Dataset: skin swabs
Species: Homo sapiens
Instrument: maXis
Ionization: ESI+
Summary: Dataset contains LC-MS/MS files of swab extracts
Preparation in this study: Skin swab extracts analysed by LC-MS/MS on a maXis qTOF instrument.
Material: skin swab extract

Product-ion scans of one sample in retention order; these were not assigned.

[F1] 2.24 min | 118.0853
100.952 100
91.055 76

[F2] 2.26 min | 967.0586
922.008 100
922.999 16
677.979 15
922.083 13
789.995 8
462.264 7
319.943 6
776.152 6
897.066 6
213.134 6
178.137 6
427.241 5
307.184 5
590.202 5
874.538 5
431.936 4
849.590 4
819.493 4
927.306 4
537.038 4
798.545 4
929.397 4
229.923 3
798.824 3
965.264 3
247.938 3
388.985 3
923.105 3

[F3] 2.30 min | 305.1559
251.130 100
303.141 47
269.136 32
233.119 32
205.120 32
215.106 14
252.128 13
187.121 9
159.122 9
270.134 9
287.153 9
234.120 9
259.116 8
289.195 7
305.155 7
122.096 7
189.093 6
223.086 6
97.062 6
139.072 6
285.135 6
193.121 6
245.897 6
123.080 6
177.131 6
209.119 6
224.132 5
253.145 5

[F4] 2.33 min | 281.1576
263.156 100
133.087 48
103.048 19
151.032 19
87.047 15
281.157 15
153.069 13
244.114 12
178.102 12
193.930 11
91.091 8
265.122 6
265.089 6
264.120 5
250.897 3

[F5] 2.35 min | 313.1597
313.161 100
311.147 37
192.093 27
272.032 24
278.122 24
297.189 17
212.163 17
298.130 16
103.036 16
295.216 15
263.147 12
279.942 12
143.117 12
289.034 10
155.931 5
160.799 5
199.945 5

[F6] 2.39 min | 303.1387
303.140 100
287.091 25
233.114 21
177.070 16
241.111 15
167.067 15
201.022 14
287.056 13
251.123 13
273.000 12
258.154 12
178.074 9
177.105 8
288.089 6
183.013 5
269.141 4
120.982 3

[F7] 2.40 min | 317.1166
317.120 100
212.168 13
87.046 5
259.114 5
213.175 4
297.210 4
184.031 3
308.666 3
221.145 2
170.942 1

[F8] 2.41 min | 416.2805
416.286 100
371.226 47
398.236 15
372.233 9
204.124 8
248.145 6
265.177 6
177.111 5
89.065 4
399.243 4
381.167 3
369.236 3
129.063 3
370.241 3
181.091 3
235.118 3
178.117 3
160.099 3
367.171 3
104.043 3
260.097 2
310.110 2
175.097 2
220.148 2
214.945 2
134.088 2
250.097 2
279.150 2

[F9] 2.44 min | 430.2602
430.266 100
385.210 88
412.257 78
350.218 21
174.109 21
228.110 20
288.180 17
218.145 17
244.884 15
174.134 15
156.074 14
239.095 13
306.195 13
221.073 12
264.148 12
243.116 12
166.090 11
386.208 11
147.064 11
301.090 10
177.119 10
395.261 10
181.067 9
140.068 9
402.036 9
130.048 9
221.112 8
235.117 8

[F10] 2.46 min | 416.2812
416.286 100
371.226 59
133.086 9
398.236 8
177.112 6
89.062 5
372.232 5
399.179 4
370.242 3
371.164 3
221.139 2
373.230 2
228.129 2
265.164 2
371.277 2
327.202 2
284.163 1
353.181 1
353.217 1
414.266 1
397.201 1

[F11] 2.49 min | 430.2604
430.266 100
385.210 49
386.211 14
228.119 10
174.112 8
339.202 7
412.250 6
378.021 6
218.138 5
163.100 5
177.111 5
354.143 5
306.187 5
163.081 4
305.036 4
263.184 4
316.150 4
121.065 3
131.930 3
254.124 3
327.202 3
89.062 3
307.201 3
414.335 3
182.949 3
331.107 3
389.169 2
394.231 2

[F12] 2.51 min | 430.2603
430.265 100
385.203 28
411.221 11
412.254 8
103.041 7
228.124 6
386.208 5
177.118 5
235.118 4
218.142 4
133.093 4
412.222 4
221.137 4
302.879 4
86.066 4
306.193 3
252.150 3
400.195 3
163.099 3
413.257 3
85.028 3
316.139 3
297.146 3
339.193 3
283.169 3
292.095 2
396.106 2
409.170 2

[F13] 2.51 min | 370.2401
370.245 100
307.171 64
325.183 30
177.114 18
308.175 15
141.057 9
241.098 8
351.227 8
309.181 8
326.187 7
233.110 7
313.796 7
311.149 7
211.129 6
110.070 6
328.028 6
249.138 6
221.135 5
368.200 4
335.137 3
110.104 3
327.276 2
355.422 2

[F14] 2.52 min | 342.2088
307.174 100
325.189 34
133.085 15
308.178 12
307.240 8
113.059 7
221.135 7
342.210 6
219.120 5
89.063 4
80.948 4
90.064 4
216.028 4
223.083 4
222.135 3
220.126 3
199.094 3
326.174 3
140.997 3
297.155 3
177.160 3
327.188 3
241.234 3
323.170 2
213.074 2

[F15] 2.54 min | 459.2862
442.269 100
415.258 73
248.144 39
133.087 36
336.204 35
147.109 29
424.255 25
292.174 25
337.198 25
247.131 23
443.275 22
297.161 21
173.124 20
380.229 20
397.229 18
293.172 18
249.153 17
262.168 17
315.171 17
207.103 16
309.210 16
160.137 16
345.104 15
395.247 14
425.263 14
440.322 14
439.265 13
444.261 13

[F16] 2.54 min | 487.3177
442.263 100
472.277 80
322.184 46
278.157 43
248.150 39
224.910 26
281.176 25
299.145 23
390.135 23
204.119 22
444.268 22
292.184 21
190.112 21
172.101 20
443.341 19
443.271 19
473.265 19
263.131 18
169.131 15
421.053 15
442.330 14
204.093 13
223.084 13
340.183 13
414.277 12
424.248 11
373.280 10
217.137 9

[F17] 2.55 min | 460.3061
460.312 100
415.252 33
133.086 7
416.251 4
177.109 3
89.062 2
442.267 2
425.204 2
178.147 2
397.249 2
239.153 2
264.179 1
304.898 1
265.166 1
257.093 1
103.040 1
191.091 1
262.159 1
175.090 1
283.058 1
398.244 1
90.061 1
417.246 1
371.221 1
243.139 1
248.151 1
268.892 1
324.170 1

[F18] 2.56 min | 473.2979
456.280 100
306.190 74
218.139 74
262.166 56
350.220 56
457.283 43
456.235 28
438.266 24
394.238 21
133.088 19
174.113 18
265.118 16
412.191 16
394.262 15
257.949 14
426.243 14
458.273 13
322.185 13
206.140 13
428.263 12
219.121 12
255.154 11
471.281 11
299.045 11
342.057 11
439.277 11
377.033 10
459.292 10

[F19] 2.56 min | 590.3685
590.377 100
396.250 17
352.238 15
546.328 13
255.135 13
331.104 12
199.115 12
220.157 11
303.174 11
353.100 11
237.149 10
264.176 10
155.049 10
277.136 10
492.340 10
418.877 9
309.118 9
179.089 9
327.137 9
545.335 9
325.082 7
228.032 7
251.124 7
587.373 7
587.911 7
575.185 6
397.254 6
488.669 6

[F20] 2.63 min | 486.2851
486.291 100
292.173 64
248.149 45
336.199 34
204.120 22
160.098 18
264.181 17
293.182 14
458.292 12
380.231 12
424.257 9
308.204 9
316.994 6
442.258 6
381.225 6
188.087 6
468.283 6
220.158 5
469.283 5
249.143 5
161.099 4
235.106 4
353.229 4
283.120 4
284.073 4
176.125 4
430.065 4
280.139 4

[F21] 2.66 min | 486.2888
486.291 100
160.100 99
484.280 69
241.130 55
327.019 53
332.665 44
468.258 43
356.226 42
483.270 41
188.021 38
250.162 38
228.117 38
424.188 38
427.861 37
400.974 36
192.092 35
249.149 34
370.938 33
482.260 33
406.992 30
293.210 28
443.005 28
336.196 27
244.088 26
470.222 24
409.280 21
326.212 19
385.169 14

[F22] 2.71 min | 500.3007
350.215 100
486.282 80
306.196 61
497.238 48
262.164 47
177.114 38
458.302 23
500.306 23
267.133 22
370.944 20
465.000 20
394.204 18
430.125 18
158.083 17
233.026 17
253.913 17
169.108 16
481.141 16
263.962 15
372.237 15
459.255 15
269.960 15
482.332 14
459.294 14
131.087 13
220.149 12
311.097 11
464.104 11

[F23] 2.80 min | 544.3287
544.336 100
350.216 95
530.316 90
351.224 89
306.193 88
394.245 85
541.283 62
542.261 50
239.143 43
503.303 31
178.117 30
341.218 29
158.094 25
308.200 24
262.167 23
338.108 22
479.278 22
531.119 22
233.091 22
338.278 22
443.161 22
509.993 22
507.541 21
510.980 21
366.970 20
485.106 19
526.284 19
509.068 19

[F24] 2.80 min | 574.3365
574.340 100
380.229 33
336.202 26
292.174 21
248.146 13
547.352 11
530.316 8
546.349 7
220.158 7
468.284 6
204.120 5
571.265 5
381.230 5
424.257 5
546.393 5
293.180 4
205.125 4
337.211 4
309.216 4
512.334 4
293.203 3
302.131 3
557.331 3
249.154 3
569.782 3
326.104 3
264.189 3
278.156 3

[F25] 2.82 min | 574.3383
574.341 100
336.200 56
380.226 46
292.178 44
424.246 25
204.125 22
381.230 20
313.152 18
468.262 16
103.041 16
283.114 15
530.324 15
160.099 15
546.338 15
308.206 14
371.058 14
248.145 14
337.217 13
272.149 12
182.973 12
215.103 12
296.229 11
443.184 11
312.009 10
161.110 10
197.126 10
499.250 10
246.106 10

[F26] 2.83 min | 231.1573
231.157 100
153.129 62
195.138 57
213.149 34
153.099 32
195.109 30
178.129 24
149.129 23
167.107 22
213.114 21
171.140 17
222.073 16
159.115 16
135.115 13
149.149 13
154.129 11
155.103 11
227.978 10
177.131 10
95.082 9
152.943 9
119.072 8
122.066 8
195.174 6
186.109 2

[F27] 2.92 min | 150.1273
150.131 100
123.082 53
91.052 41
119.087 30
82.945 26
133.011 21
131.931 15

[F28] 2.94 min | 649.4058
632.384 100
438.270 55
394.243 50
306.191 49
350.215 47
633.385 40
262.168 36
482.300 15
526.315 13
307.194 12
218.148 11
634.381 10
174.083 7
590.379 6
411.777 6
371.231 6
614.352 6
293.033 5
404.132 5
319.136 5
570.363 5
260.143 5
439.292 5
632.559 5
174.122 5
351.225 5
228.120 5
261.137 4

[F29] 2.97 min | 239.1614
239.161 100
193.158 31
115.041 27
147.084 19
177.130 17
221.155 17
189.021 15
152.076 15
175.146 14
106.081 14
113.057 13
149.094 10
147.117 9
113.098 3

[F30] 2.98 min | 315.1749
315.174 100
249.878 33
133.090 33
253.140 32
307.683 28
102.070 26
86.108 26
259.017 23
177.116 23
269.185 23
145.037 21
166.092 20
112.013 5

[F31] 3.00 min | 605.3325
605.333 100
133.086 50
103.037 24
584.792 22
587.246 22
102.092 22
147.066 21
309.166 21
265.020 21
191.097 20
222.148 20
545.297 20
558.329 20
603.171 20
532.917 19
586.145 18
193.044 18
394.889 18
341.208 17
474.260 16
479.235 16
561.352 16
473.255 15
568.290 15
221.126 15
591.356 14
278.056 14
317.093 13

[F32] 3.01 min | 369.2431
353.718 100
191.124 43
292.172 37
147.098 35
89.062 35
348.159 33
133.085 31
353.220 29
303.185 29
176.134 24
367.247 23
337.667 22
161.113 20
240.105 20
325.141 19
311.199 19
352.233 17
248.148 17
308.214 17
331.207 17
222.144 16
251.130 16
367.198 16
367.138 15
231.156 15
335.209 15
336.161 15
209.119 14

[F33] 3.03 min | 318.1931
133.089 100
177.110 37
193.049 27
89.062 25
90.063 15
221.130 15
284.185 12
299.097 12
296.186 11
179.027 10
194.056 8
265.157 8
89.077 8
175.098 8
101.058 7
265.055 6
223.132 5
131.071 3
311.000 2
180.099 2
178.110 2

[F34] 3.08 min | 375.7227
89.061 100
336.202 78
189.117 54
360.738 48
315.170 45
185.043 43
337.216 39
157.083 35
292.165 34
116.963 33
277.086 33
113.059 33
213.059 31
220.159 31
362.097 31
177.111 29
334.199 29
335.150 29
358.075 25
373.176 24
283.171 23
248.152 21
331.173 21
337.148 21
202.142 19
299.024 18
360.709 12
132.163 8

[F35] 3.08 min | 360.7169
133.088 100
359.179 100
351.200 74
178.115 60
89.061 44
341.722 35
144.076 35
210.119 33
166.092 29
177.110 28
221.150 28
133.111 27
276.158 26
265.177 25
188.102 24
177.178 23
193.048 22
329.191 21
227.106 20
288.181 20
228.119 19
218.147 18
344.163 18
186.112 17
307.674 17
353.241 17
183.065 17
233.057 16

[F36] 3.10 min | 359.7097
133.087 100
89.061 97
351.697 78
340.714 77
340.208 42
134.089 37
221.144 34
351.202 33
222.142 29
146.095 28
275.126 27
243.157 27
188.102 26
187.098 25
166.093 25
193.028 24
327.201 24
285.103 24
254.147 22
296.193 22
189.042 22
341.208 21
123.024 20
134.056 20
285.188 19
249.117 19
91.064 19
315.118 19

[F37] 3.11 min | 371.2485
133.087 100
221.134 74
369.183 68
369.255 52
317.136 38
227.059 35
177.115 33
245.085 33
335.193 30
251.199 29
135.068 27
209.087 27
369.681 26
233.081 26
243.178 26
266.187 24
336.185 23
175.095 17
254.168 17
347.323 16
317.246 7
283.092 5

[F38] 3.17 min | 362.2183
133.087 100
177.113 79
89.061 72
155.099 55
221.139 34
193.048 19
131.070 18
146.095 17
321.161 16
199.126 14
344.241 14
288.121 13
102.068 13
267.126 13
271.149 13
157.084 12
255.174 12
163.084 12
309.227 12
113.050 12
294.196 12
116.081 12
273.179 12
326.232 11
218.163 10
289.176 10
307.124 10
297.175 8

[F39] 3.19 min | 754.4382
754.444 100
103.040 31
133.086 18
147.066 12
177.111 12
226.123 9
221.138 8
547.325 8
480.179 8
702.352 8
434.124 7
456.258 7
197.125 7
293.185 7
514.143 7
628.495 7
262.890 7
574.005 7
245.108 6
374.212 6
616.391 6
634.289 6
229.148 6
269.137 6
438.143 6
514.208 6
624.638 6
313.137 6

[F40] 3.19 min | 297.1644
297.168 100
169.058 11
239.237 6
133.076 6
190.063 5
236.086 5
277.147 4
222.164 3
257.246 3
123.954 3
123.830 1
76.970 1
289.979 1

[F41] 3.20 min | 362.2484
326.235 100
251.201 58
143.150 32
327.245 31
234.214 30
99.082 27
87.054 27
160.051 26
306.204 25
305.179 21
228.118 21
163.141 21
221.140 21
131.072 20
133.087 19
187.135 19
252.197 18
109.099 18
243.127 18
149.130 18
200.133 18
89.062 17
203.126 17
161.096 17
280.243 16
328.237 16
95.088 16
291.180 15

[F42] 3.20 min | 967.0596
922.013 100
923.022 36
269.133 14
789.991 13
883.732 11
541.158 11
261.079 10
923.997 10
705.272 9
924.911 9
647.309 9
369.080 8
832.325 8
433.936 7
250.908 7
531.245 7
298.171 7
204.112 7
230.917 7
422.196 7
342.922 6
384.236 5
677.994 5
323.050 5
915.596 5
675.453 5
664.074 5
302.057 5

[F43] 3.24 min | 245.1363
245.138 100
227.130 38
229.146 30
121.101 14
163.111 10
93.069 8
193.122 7
169.125 7
163.133 7
209.119 6
139.118 6
165.126 6
145.104 5
181.122 5
113.097 5
229.105 4
209.081 3

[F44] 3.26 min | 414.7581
133.088 100
89.062 52
406.246 38
177.112 37
221.137 37
353.218 21
406.755 21
222.137 19
230.144 18
103.038 17
243.145 17
175.121 16
243.159 16
262.101 16
166.085 15
131.074 15
174.005 14
101.059 14
199.126 13
384.239 13
87.083 13
275.115 13
413.213 13
200.802 13
113.061 12
194.051 12
195.118 11
283.173 11

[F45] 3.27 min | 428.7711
89.062 100
133.088 72
228.122 57
262.171 45
147.100 40
233.137 40
303.179 40
287.241 39
188.105 37
115.079 35
131.070 34
89.088 30
269.129 30
312.212 29
269.220 27
195.089 27
205.938 26
383.262 26
398.086 25
418.770 25
225.112 25
311.084 21
121.037 20
427.223 20
343.203 19
331.171 19
229.140 18
309.195 18

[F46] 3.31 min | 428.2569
133.086 100
89.062 51
177.113 49
155.099 29
221.139 17
265.165 14
309.190 13
199.122 10
134.092 9
103.075 9
131.069 8
175.093 7
192.126 7
140.069 7
147.101 7
230.147 7
195.123 6
103.040 6
205.145 6
100.088 5
134.073 5
262.173 5
87.048 5
147.114 5
304.682 5
327.183 5
382.942 5
239.147 5

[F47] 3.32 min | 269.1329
269.137 100
233.196 21
233.119 21
151.118 16
251.148 16
252.130 15
81.068 15
208.084 14
253.147 12
249.989 4

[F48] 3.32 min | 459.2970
457.227 100
179.076 92
436.772 90
133.089 83
428.269 83
428.763 71
228.115 67
408.234 67
248.109 61
436.137 58
327.183 57
453.251 54
353.247 52
362.222 51
450.796 43
398.257 43
331.164 42
256.114 41
398.041 40
411.229 39
404.112 38
437.238 34
443.250 28
459.298 28
346.179 26
457.731 21

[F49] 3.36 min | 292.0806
239.164 100
257.176 26
257.047 23
221.150 22
237.146 15
258.174 15
109.105 11
107.069 11
275.178 11
161.133 11
169.120 9
275.061 9
193.159 8
175.152 8
101.062 8
255.162 8
123.082 7
127.072 7
111.042 7
276.199 7
273.154 7
201.122 5
131.049 3

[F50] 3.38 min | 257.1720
239.165 100
113.097 41
111.050 36
240.172 34
239.193 31
193.161 30
129.056 21
101.060 20
127.078 14
81.068 12
99.083 11
243.031 11
97.069 10
221.155 10
83.050 9
109.102 8
149.132 7
173.088 7
155.104 7
138.106 6
222.156 6
185.135 6
208.031 6
112.050 6

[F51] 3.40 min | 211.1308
211.132 100
147.130 16
91.057 14
193.179 13
133.092 12
113.094 11
195.132 11
127.040 9
128.044 8
121.101 8
193.119 8
134.075 2
